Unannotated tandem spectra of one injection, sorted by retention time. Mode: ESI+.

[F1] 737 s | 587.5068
Ion m/z & int \\
585.4809 & 81 \\
585.3985 & 94 \\
584.4142 & 65 \\
584.3750 & 65 \\
373.2308 & 65 \\
372.2356 & 73 \\
371.2241 & 93 \\
335.1454 & 58 \\
314.1423 & 58 \\
305.1410 & 57 \\
283.2852 & 70 \\
267.1175 & 77 \\
197.0749 & 100 \\
121.1014 & 73 \\

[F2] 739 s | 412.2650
Ion m/z & int \\
378.3207 & 5 \\
377.3217 & 19 \\
376.3173 & 100 \\

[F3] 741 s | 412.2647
Ion m/z & int \\
377.3199 & 20 \\
376.3173 & 100 \\

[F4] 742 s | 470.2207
Ion m/z & int \\
377.3181 & 13 \\
376.3169 & 100 \\
299.1188 & 4 \\
267.1162 & 6 \\
251.0939 & 4 \\

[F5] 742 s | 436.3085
Ion m/z & int \\
434.3750 & 31 \\
434.2532 & 53 \\
433.2692 & 35 \\
404.3076 & 36 \\
389.1685 & 56 \\
377.3229 & 39 \\
377.2624 & 30 \\
362.2954 & 98 \\
292.1623 & 34 \\
280.1871 & 100 \\
234.1109 & 31 \\
181.0859 & 35 \\
107.0876 & 31 \\
105.0680 & 39 \\

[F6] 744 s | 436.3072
Ion m/z & int \\
434.3549 & 82 \\
434.2533 & 100 \\
415.3598 & 37 \\
403.2676 & 34 \\
391.2745 & 49 \\
390.2395 & 35 \\
376.1366 & 40 \\
362.3094 & 56 \\
337.2287 & 34 \\
306.1863 & 34 \\
237.1257 & 40 \\
209.0738 & 71 \\
182.1203 & 38 \\
121.0655 & 42 \\

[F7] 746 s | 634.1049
Ion m/z & int \\
361.0231 & 37 \\
360.0276 & 30 \\
359.0601 & 29 \\
358.0666 & 95 \\
357.0683 & 100 \\
356.0721 & 57 \\
355.0713 & 46 \\
301.0566 & 57 \\
300.0582 & 34 \\
287.0108 & 31 \\
286.0093 & 33 \\
285.0085 & 37 \\
225.0550 & 39 \\
223.0634 & 45 \\

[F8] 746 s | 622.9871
Ion m/z & int \\
558.0137 & 34 \\
541.0104 & 12 \\
540.0043 & 100 \\
477.9868 & 41 \\
475.9950 & 17 \\
455.9896 & 18 \\
415.9733 & 19 \\
393.9664 & 12 \\
391.9679 & 8 \\
331.9534 & 12 \\
309.9486 & 10 \\
289.9443 & 10 \\
271.9293 & 8 \\
247.9263 & 9 \\

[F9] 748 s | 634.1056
Ion m/z & int \\
376.3225 & 37 \\
362.0316 & 40 \\
359.0636 & 59 \\
358.0644 & 86 \\
357.0717 & 99 \\
356.0694 & 88 \\
355.0621 & 95 \\
301.0600 & 100 \\
300.0540 & 44 \\
288.0081 & 55 \\
287.0139 & 43 \\
228.0395 & 37 \\
226.0440 & 68 \\
223.0657 & 93 \\

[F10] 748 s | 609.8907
Ion m/z & int \\
607.3861 & 34 \\
566.5638 & 26 \\
563.3231 & 31 \\
517.2775 & 31 \\
400.9789 & 26 \\
371.2329 & 27 \\
356.0638 & 30 \\
355.0661 & 69 \\
285.0055 & 37 \\
245.2283 & 26 \\
239.0915 & 42 \\
233.1607 & 40 \\
175.1300 & 50 \\
117.0902 & 100 \\

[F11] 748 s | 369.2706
Ion m/z & int \\
367.2118 & 72 \\
350.3118 & 66 \\
313.1352 & 64 \\
285.0095 & 68 \\
256.0712 & 64 \\
251.1218 & 56 \\
248.1866 & 55 \\
237.1084 & 56 \\
179.1032 & 67 \\
139.0762 & 51 \\
137.1391 & 54 \\
135.1125 & 72 \\
120.0790 & 66 \\
109.0995 & 100 \\

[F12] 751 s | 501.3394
Ion m/z & int \\
499.3038 & 78 \\
445.3533 & 49 \\
439.2704 & 54 \\
421.2230 & 47 \\
402.2164 & 61 \\
376.3183 & 77 \\
312.1729 & 51 \\
311.1499 & 49 \\
253.1063 & 66 \\
227.0183 & 100 \\
211.0283 & 76 \\
145.0890 & 52 \\
140.1064 & 47 \\
133.0833 & 66 \\

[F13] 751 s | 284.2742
Ion m/z & int \\
282.2449 & 11 \\
243.1442 & 11 \\
238.1095 & 13 \\
229.2352 & 31 \\
228.2294 & 91 \\
226.2148 & 13 \\
226.1479 & 18 \\
225.1578 & 100 \\
207.1454 & 38 \\
201.1236 & 11 \\
168.1020 & 17 \\
167.1178 & 26 \\
167.0927 & 11 \\
102.0921 & 12 \\

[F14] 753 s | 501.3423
Ion m/z & int \\
499.3600 & 89 \\
443.1207 & 66 \\
401.2182 & 91 \\
279.1193 & 70 \\
245.0401 & 71 \\
237.1079 & 70 \\
223.0899 & 100 \\
213.0032 & 89 \\
193.1572 & 69 \\
177.0809 & 64 \\
173.0751 & 86 \\
150.0978 & 66 \\
148.0821 & 67 \\
103.0167 & 66 \\

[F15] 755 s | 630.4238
Ion m/z & int \\
376.3182 & 100 \\
359.0343 & 33 \\
356.0699 & 23 \\
355.0646 & 77 \\
301.0560 & 19 \\
299.0639 & 27 \\
285.0049 & 19 \\
284.2773 & 17 \\
283.2599 & 25 \\
278.1480 & 40 \\
277.1418 & 53 \\
225.0435 & 16 \\
223.0603 & 40 \\
123.0424 & 23 \\

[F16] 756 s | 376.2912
Ion m/z & int \\
340.0475 & 84 \\
333.1206 & 89 \\
297.0926 & 94 \\
293.1115 & 92 \\
291.1461 & 75 \\
224.0865 & 75 \\
211.0872 & 72 \\
197.1065 & 80 \\
196.0984 & 74 \\
195.0969 & 74 \\
193.1217 & 100 \\
149.0223 & 85 \\
121.1062 & 78 \\
108.0949 & 78 \\

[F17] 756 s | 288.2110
Ion m/z & int \\
273.2054 & 100 \\
272.1989 & 51 \\
245.1622 & 25 \\
226.1445 & 68 \\
225.1582 & 95 \\
191.1754 & 27 \\
168.0999 & 46 \\
167.1209 & 49 \\
149.0968 & 27 \\
145.9703 & 23 \\
140.0998 & 24 \\
125.1165 & 22 \\
109.0864 & 23 \\
95.0865 & 38 \\

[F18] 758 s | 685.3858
Ion m/z & int \\
609.4075 & 51 \\
608.3928 & 58 \\
559.5035 & 52 \\
552.3376 & 100 \\
551.3350 & 52 \\
497.2725 & 54 \\
496.2747 & 93 \\
363.1872 & 50 \\
340.1930 & 41 \\
223.0659 & 57 \\
197.0809 & 75 \\
125.1351 & 42 \\
123.0397 & 42 \\
109.0245 & 45 \\

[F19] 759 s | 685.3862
Ion m/z & int \\
683.5314 & 49 \\
683.4914 & 52 \\
683.4169 & 48 \\
683.2754 & 83 \\
665.4490 & 56 \\
608.4057 & 100 \\
553.3329 & 79 \\
497.2689 & 61 \\
496.2742 & 55 \\
359.0282 & 71 \\
345.2311 & 49 \\
341.1621 & 75 \\
223.0611 & 82 \\
137.0580 & 55 \\

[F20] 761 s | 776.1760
Ion m/z & int \\
445.1124 & 16 \\
429.0881 & 42 \\
373.0804 & 17 \\
371.0991 & 50 \\
359.0261 & 56 \\
357.0632 & 17 \\
356.0689 & 57 \\
355.0670 & 100 \\
299.0591 & 77 \\
285.0102 & 17 \\
281.0511 & 24 \\
266.9976 & 21 \\
223.0634 & 47 \\
167.0546 & 19 \\

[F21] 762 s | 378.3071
Ion m/z & int \\
376.3177 & 29 \\
336.2242 & 84 \\
336.1144 & 21 \\
292.2921 & 20 \\
291.1690 & 100 \\
291.1085 & 25 \\
279.1652 & 31 \\
234.1117 & 54 \\
229.1428 & 21 \\
209.0773 & 24 \\
187.1854 & 20 \\
178.0879 & 26 \\
121.0247 & 20 \\
112.0768 & 37 \\

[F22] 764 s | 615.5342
Ion m/z & int \\
599.4053 & 7 \\
561.3196 & 6 \\
559.5173 & 13 \\
534.3622 & 6 \\
533.3642 & 29 \\
516.3438 & 7 \\
374.3026 & 10 \\
266.1740 & 11 \\
266.1082 & 32 \\
248.0957 & 17 \\
237.1117 & 6 \\
221.1225 & 6 \\
182.0497 & 100 \\
181.0810 & 5 \\

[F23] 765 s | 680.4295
Ion m/z & int \\
677.4605 & 5 \\
664.4545 & 10 \\
663.4574 & 27 \\
609.3891 & 7 \\
608.3953 & 20 \\
607.3909 & 56 \\
553.3322 & 5 \\
552.3322 & 21 \\
551.3276 & 66 \\
497.2700 & 7 \\
496.2713 & 22 \\
495.2631 & 100 \\
440.2095 & 7 \\
439.2045 & 15 \\

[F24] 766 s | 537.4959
Ion m/z & int \\
461.2704 & 4 \\
310.3088 & 6 \\
299.3042 & 20 \\
283.2827 & 16 \\
282.2794 & 100 \\
281.2940 & 15 \\

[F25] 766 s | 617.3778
Ion m/z & int \\
615.5826 & 100 \\
615.5030 & 8 \\
599.4170 & 7 \\
560.5162 & 10 \\
559.5158 & 20 \\
533.3655 & 8 \\
376.3255 & 8 \\
335.2956 & 9 \\
293.1743 & 6 \\
266.1724 & 9 \\
266.1051 & 32 \\
248.0999 & 7 \\
184.0462 & 11 \\
182.0483 & 89 \\

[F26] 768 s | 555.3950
Ion m/z & int \\
553.3849 & 5 \\
496.3794 & 4 \\
488.3783 & 10 \\
487.3713 & 28 \\
355.0736 & 5 \\
335.2971 & 8 \\
229.0471 & 4 \\
226.1875 & 5 \\
204.1255 & 12 \\
177.0853 & 4 \\
148.0604 & 8 \\
137.0655 & 8 \\
136.0608 & 100 \\
123.0407 & 8 \\

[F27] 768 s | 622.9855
Ion m/z & int \\
560.0193 & 12 \\
558.0220 & 40 \\
541.0136 & 26 \\
540.0080 & 100 \\
519.9940 & 13 \\
477.9907 & 33 \\
475.9911 & 32 \\
455.9888 & 29 \\
415.9789 & 15 \\
413.9742 & 25 \\
393.9726 & 27 \\
350.9497 & 14 \\
311.9468 & 18 \\
290.0114 & 11 \\

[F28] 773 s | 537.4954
Ion m/z & int \\
461.2752 & 5 \\
351.1357 & 6 \\
310.3108 & 9 \\
300.3217 & 5 \\
299.3065 & 18 \\
285.0489 & 7 \\
283.2862 & 16 \\
282.2793 & 100 \\
281.2935 & 20 \\
254.2539 & 5 \\
237.1131 & 4 \\
181.0912 & 4 \\

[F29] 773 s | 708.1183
Ion m/z & int \\
373.0902 & 29 \\
361.0269 & 46 \\
359.0278 & 38 \\
358.0666 & 38 \\
357.0666 & 100 \\
356.0687 & 49 \\
355.0674 & 47 \\
302.0584 & 32 \\
301.0596 & 59 \\
300.0648 & 44 \\
299.0624 & 37 \\
286.0121 & 31 \\
285.0092 & 31 \\
223.0622 & 53 \\

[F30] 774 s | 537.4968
Ion m/z & int \\
300.3085 & 5 \\
299.3049 & 6 \\
283.2821 & 19 \\
282.2785 & 100 \\
281.2956 & 13 \\
254.2430 & 6 \\

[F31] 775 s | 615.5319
Ion m/z & int \\
613.5829 & 17 \\
613.4498 & 18 \\
612.5107 & 14 \\
533.3546 & 21 \\
518.2847 & 18 \\
374.3026 & 25 \\
266.1100 & 23 \\
248.1160 & 12 \\
237.1141 & 14 \\
215.1901 & 12 \\
182.0492 & 100 \\
175.1443 & 13 \\
161.1374 & 13 \\
115.0764 & 13 \\

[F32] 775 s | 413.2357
Ion m/z & int \\
302.1454 & 34 \\
301.1399 & 100 \\
209.0795 & 7 \\
189.0169 & 32 \\
171.0065 & 9 \\

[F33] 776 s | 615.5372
Ion m/z & int \\
613.5627 & 28 \\
613.4134 & 18 \\
559.5140 & 33 \\
533.3665 & 23 \\
517.2836 & 20 \\
413.2690 & 54 \\
374.3033 & 18 \\
311.1552 & 18 \\
266.1039 & 26 \\
250.1128 & 23 \\
225.1145 & 20 \\
225.0730 & 24 \\
182.0500 & 100 \\
175.0594 & 21 \\

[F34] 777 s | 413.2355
Ion m/z & int \\
302.1448 & 14 \\
301.1404 & 100 \\
189.0149 & 39 \\
171.0076 & 5 \\

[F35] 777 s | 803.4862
Ion m/z & int \\
415.2726 & 5 \\
414.2688 & 26 \\
413.2653 & 100 \\
301.1400 & 11 \\

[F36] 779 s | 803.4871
Ion m/z & int \\
801.5807 & 6 \\
414.2701 & 27 \\
413.2653 & 100 \\
393.0087 & 5 \\
301.1418 & 17 \\
271.1120 & 6 \\
235.0926 & 5 \\
227.0866 & 4 \\
222.1801 & 4 \\
220.1759 & 5 \\
219.1706 & 23 \\
189.0139 & 15 \\
123.0468 & 4 \\
101.0641 & 5 \\

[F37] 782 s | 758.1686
Ion m/z & int \\
503.1113 & 20 \\
429.0891 & 21 \\
415.0376 & 35 \\
360.0281 & 14 \\
359.0276 & 37 \\
355.0671 & 35 \\
344.9818 & 14 \\
341.0181 & 26 \\
300.0646 & 29 \\
299.0604 & 100 \\
281.0500 & 11 \\
239.0920 & 33 \\
225.0437 & 27 \\
167.0563 & 46 \\

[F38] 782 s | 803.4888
Ion m/z & int \\
573.2595 & 8 \\
551.8096 & 6 \\
415.2656 & 9 \\
414.2638 & 20 \\
413.2651 & 100 \\
413.1994 & 7 \\
371.1808 & 7 \\
338.0762 & 7 \\
319.1536 & 14 \\
301.1409 & 50 \\
220.1741 & 12 \\
219.1729 & 83 \\
189.0132 & 23 \\
131.0358 & 6 \\

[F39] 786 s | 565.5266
Ion m/z & int \\
477.2018 & 10 \\
327.3400 & 28 \\
311.3134 & 28 \\
310.3129 & 79 \\
309.3279 & 30 \\
307.1104 & 11 \\
299.2997 & 15 \\
283.2834 & 20 \\
282.2812 & 100 \\
281.2900 & 11 \\
244.1294 & 7 \\
220.0604 & 8 \\
129.0879 & 9 \\
101.0714 & 8 \\

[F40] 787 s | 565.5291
Ion m/z & int \\
563.4211 & 8 \\
563.3675 & 14 \\
464.1851 & 7 \\
327.3347 & 12 \\
317.1710 & 7 \\
312.3114 & 7 \\
311.3119 & 36 \\
310.3106 & 90 \\
309.3228 & 19 \\
283.2859 & 16 \\
282.2782 & 100 \\
281.2962 & 11 \\
193.0808 & 9 \\
181.0841 & 7 \\

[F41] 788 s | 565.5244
Ion m/z & int \\
563.3514 & 9 \\
477.2057 & 8 \\
327.3396 & 13 \\
311.3089 & 17 \\
310.3095 & 100 \\
309.3254 & 11 \\
300.3034 & 10 \\
299.3077 & 14 \\
283.2801 & 17 \\
282.2750 & 59 \\
281.2918 & 29 \\
264.1626 & 9 \\
249.1562 & 8 \\
184.9953 & 8 \\

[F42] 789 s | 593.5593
Ion m/z & int \\
591.3716 & 8 \\
537.2910 & 6 \\
417.2608 & 9 \\
367.1503 & 6 \\
327.3325 & 34 \\
316.1882 & 7 \\
311.3128 & 17 \\
310.3082 & 100 \\
309.3226 & 14 \\
282.2827 & 6 \\
276.1331 & 6 \\
163.0735 & 7 \\
123.0397 & 7 \\
105.0723 & 9 \\

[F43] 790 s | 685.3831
Ion m/z & int \\
664.4923 & 52 \\
555.4110 & 47 \\
478.1791 & 47 \\
475.0068 & 48 \\
415.0390 & 60 \\
295.1103 & 53 \\
288.9705 & 60 \\
263.1219 & 52 \\
237.1054 & 61 \\
217.1136 & 50 \\
167.0547 & 100 \\
165.1633 & 48 \\
123.0883 & 80 \\
107.0847 & 54 \\

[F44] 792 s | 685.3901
Ion m/z & int \\
683.5071 & 59 \\
683.4487 & 65 \\
667.4670 & 47 \\
608.3782 & 54 \\
553.3223 & 60 \\
552.3361 & 44 \\
551.3236 & 57 \\
496.2621 & 49 \\
385.2014 & 46 \\
374.1102 & 45 \\
299.0635 & 47 \\
249.1088 & 45 \\
239.1013 & 43 \\
221.1105 & 100 \\

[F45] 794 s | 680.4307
Ion m/z & int \\
664.4566 & 21 \\
663.4506 & 35 \\
642.4595 & 5 \\
609.3914 & 5 \\
608.3964 & 26 \\
607.3910 & 74 \\
553.3253 & 9 \\
552.3326 & 19 \\
551.3254 & 90 \\
496.2755 & 25 \\
495.2648 & 100 \\
439.2021 & 20 \\
437.2154 & 5 \\
227.1971 & 20 \\

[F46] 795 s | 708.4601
Ion m/z & int \\
706.5116 & 14 \\
705.5141 & 11 \\
665.4582 & 6 \\
664.4529 & 29 \\
663.4487 & 38 \\
609.3865 & 8 \\
608.3881 & 31 \\
607.3881 & 100 \\
553.3368 & 8 \\
552.3222 & 16 \\
551.3279 & 62 \\
496.2728 & 17 \\
495.2676 & 54 \\
439.2058 & 20 \\

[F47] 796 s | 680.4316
Ion m/z & int \\
665.4638 & 8 \\
664.4542 & 23 \\
663.4526 & 45 \\
609.4026 & 7 \\
608.3986 & 21 \\
607.3893 & 82 \\
553.3322 & 7 \\
552.3315 & 37 \\
551.3273 & 100 \\
496.2666 & 29 \\
495.2640 & 87 \\
440.2032 & 6 \\
439.1992 & 22 \\
227.1987 & 35 \\

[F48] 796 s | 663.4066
Ion m/z & int \\
661.4749 & 12 \\
608.3925 & 13 \\
607.3861 & 34 \\
553.3320 & 8 \\
552.3318 & 21 \\
551.3292 & 61 \\
497.2747 & 11 \\
496.2688 & 28 \\
495.3362 & 5 \\
495.2631 & 100 \\
440.2008 & 12 \\
439.1997 & 44 \\
383.1477 & 7 \\
209.0830 & 4 \\

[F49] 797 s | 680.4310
Ion m/z & int \\
664.4554 & 15 \\
663.4520 & 44 \\
609.4004 & 7 \\
608.3946 & 24 \\
607.3897 & 65 \\
553.3354 & 7 \\
552.3316 & 34 \\
551.3281 & 94 \\
497.2749 & 7 \\
496.2686 & 28 \\
495.2656 & 100 \\
440.2068 & 4 \\
439.2025 & 23 \\
227.1996 & 19 \\

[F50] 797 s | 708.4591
Ion m/z & int \\
665.4567 & 8 \\
664.4623 & 22 \\
663.4509 & 73 \\
663.4011 & 6 \\
651.3373 & 5 \\
609.3983 & 7 \\
608.3906 & 33 \\
607.3895 & 100 \\
553.3363 & 7 \\
552.3351 & 30 \\
551.3270 & 94 \\
496.2663 & 24 \\
495.2657 & 70 \\
439.2056 & 13 \\

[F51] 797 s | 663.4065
Ion m/z & int \\
661.4738 & 4 \\
608.3952 & 16 \\
607.3901 & 31 \\
552.3331 & 25 \\
551.3294 & 76 \\
497.2785 & 5 \\
496.2679 & 41 \\
495.2644 & 100 \\
440.2046 & 9 \\
439.2051 & 29 \\
384.1444 & 4 \\
383.1410 & 6 \\

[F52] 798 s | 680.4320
Ion m/z & int \\
664.4550 & 18 \\
663.4541 & 42 \\
609.3941 & 7 \\
608.3920 & 32 \\
607.3909 & 80 \\
553.3347 & 5 \\
552.3323 & 33 \\
551.3285 & 99 \\
497.2721 & 6 \\
496.2678 & 28 \\
495.2654 & 100 \\
440.2076 & 6 \\
439.2055 & 26 \\

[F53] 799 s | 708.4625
Ion m/z & int \\
687.4438 & 6 \\
665.4556 & 10 \\
664.4537 & 26 \\
663.4518 & 65 \\
609.3907 & 9 \\
608.3938 & 40 \\
607.3912 & 93 \\
553.3305 & 7 \\
552.3337 & 35 \\
551.3292 & 100 \\
496.2680 & 38 \\
495.2645 & 94 \\
440.2063 & 13 \\
439.1983 & 13 \\

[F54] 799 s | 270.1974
Ion m/z & int \\
227.1621 & 4 \\
226.1457 & 28 \\
225.1591 & 100 \\
224.1289 & 10 \\
207.1477 & 22 \\
169.1040 & 7 \\
168.1014 & 26 \\
167.1184 & 14 \\
140.1067 & 12 \\
126.0921 & 4 \\
112.0766 & 5 \\
98.0624 & 10 \\

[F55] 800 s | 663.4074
Ion m/z & int \\
608.3929 & 14 \\
607.3914 & 29 \\
553.3391 & 5 \\
552.3309 & 17 \\
551.3255 & 53 \\
497.2699 & 6 \\
496.2696 & 26 \\
495.2642 & 100 \\
440.2057 & 11 \\
439.2027 & 30 \\
383.1404 & 7 \\

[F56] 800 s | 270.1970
Ion m/z & int \\
226.1605 & 30 \\
225.1589 & 100 \\
208.1531 & 4 \\
207.1509 & 22 \\
182.1201 & 5 \\
169.0848 & 15 \\
168.0994 & 31 \\
167.1171 & 14 \\
160.0710 & 4 \\
140.1089 & 10 \\
122.0964 & 4 \\
98.0630 & 6 \\

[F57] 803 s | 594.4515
Ion m/z & int \\
327.3340 & 4 \\
311.3139 & 7 \\
310.3107 & 30 \\
309.3202 & 4 \\
228.2043 & 12 \\
227.1989 & 100 \\

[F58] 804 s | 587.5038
Ion m/z & int \\
587.4952 & 100 \\
585.6094 & 38 \\
585.4905 & 78 \\
526.3829 & 38 \\
413.9952 & 41 \\
371.9576 & 42 \\
358.0458 & 58 \\
333.1414 & 43 \\
293.1453 & 42 \\
251.1172 & 44 \\
187.0283 & 40 \\
132.9894 & 42 \\
127.0725 & 37 \\
123.0412 & 48 \\

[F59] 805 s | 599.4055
Ion m/z & int \\
597.4371 & 83 \\
539.4136 & 79 \\
337.3303 & 66 \\
319.2932 & 91 \\
311.2800 & 74 \\
310.3104 & 96 \\
296.0120 & 65 \\
260.0573 & 64 \\
236.1349 & 73 \\
221.1787 & 75 \\
213.2032 & 96 \\
186.1543 & 82 \\
180.1688 & 74 \\
95.0891 & 100 \\

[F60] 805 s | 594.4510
Ion m/z & int \\
592.4788 & 10 \\
536.3345 & 11 \\
479.3699 & 9 \\
327.3344 & 15 \\
316.9892 & 9 \\
310.3113 & 62 \\
309.3255 & 25 \\
237.1140 & 7 \\
228.2068 & 14 \\
227.2001 & 100 \\
222.1181 & 9 \\
211.0150 & 10 \\
195.0988 & 7 \\
175.1532 & 9 \\

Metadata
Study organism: Colostethus panamansis
MS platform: maXis
Medium: R2A broth
Extract: ethyl acetate
Setting: dorsal skin
Title: 3D molecular cartography of the Panamanian rocket frog Colostethus panamansis (Dendrobatidae)
Tags: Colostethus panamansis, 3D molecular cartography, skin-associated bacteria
